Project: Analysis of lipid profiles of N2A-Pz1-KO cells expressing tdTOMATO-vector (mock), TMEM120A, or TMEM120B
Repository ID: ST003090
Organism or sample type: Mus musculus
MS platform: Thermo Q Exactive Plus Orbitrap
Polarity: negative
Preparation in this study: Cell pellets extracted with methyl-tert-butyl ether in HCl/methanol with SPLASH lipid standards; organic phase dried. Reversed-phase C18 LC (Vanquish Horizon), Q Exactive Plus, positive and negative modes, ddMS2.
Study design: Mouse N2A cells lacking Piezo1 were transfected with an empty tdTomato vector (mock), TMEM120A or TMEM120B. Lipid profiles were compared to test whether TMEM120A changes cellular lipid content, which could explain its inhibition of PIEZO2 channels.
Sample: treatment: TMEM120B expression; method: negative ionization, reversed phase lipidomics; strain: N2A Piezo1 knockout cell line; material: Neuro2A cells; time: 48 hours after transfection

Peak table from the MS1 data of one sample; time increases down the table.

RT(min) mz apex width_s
9.48 546.2807 2.8e5 13
9.48 401.1421 2.4e5 12
9.48 694.5038 2.0e5 5
9.48 1045.6498 1.2e5 5
9.48 461.2670 1.1e5 18
9.48 884.5277 5.3e4 7
9.49 608.2963 3.4e5 10
9.49 720.5191 1.9e5 12
9.49 466.1347 1.4e5 9
9.49 259.1913 1.1e5 11
9.49 643.3807 8.0e4 23
9.49 253.1444 5.9e4 10
9.50 363.1762 1.8e5 5
9.50 263.1833 1.3e5 10
9.50 339.1649 6.0e4 8
9.51 295.1580 2.0e5 4
9.51 548.4161 1.2e5 6
9.51 574.3150 1.0e5 12
9.51 445.1793 8.3e4 10
9.51 439.1160 8.1e4 6
9.51 1019.6348 5.9e4 7
9.51 343.1888 5.2e4 6
9.51 538.3142 1.2e5 10
9.51 628.2842 8.1e4 5
9.51 547.2842 7.4e4 14
9.51 309.1739 6.3e4 12
9.51 802.5235 6.0e4 6
9.51 318.2139 4.6e4 18
9.52 260.1914 1.7e5 10
9.52 399.3477 1.2e5 9
9.52 490.8913 7.0e4 21
9.52 437.1188 6.1e4 12
9.52 466.2939 4.8e4 5
9.52 201.1132 4.5e4 9
9.53 201.1770 2.9e5 9
9.53 235.1703 1.6e5 8
9.53 534.2806 1.3e5 9
9.53 405.1361 8.5e4 9
9.53 1028.5831 7.0e4 6
9.53 402.2713 6.8e4 20
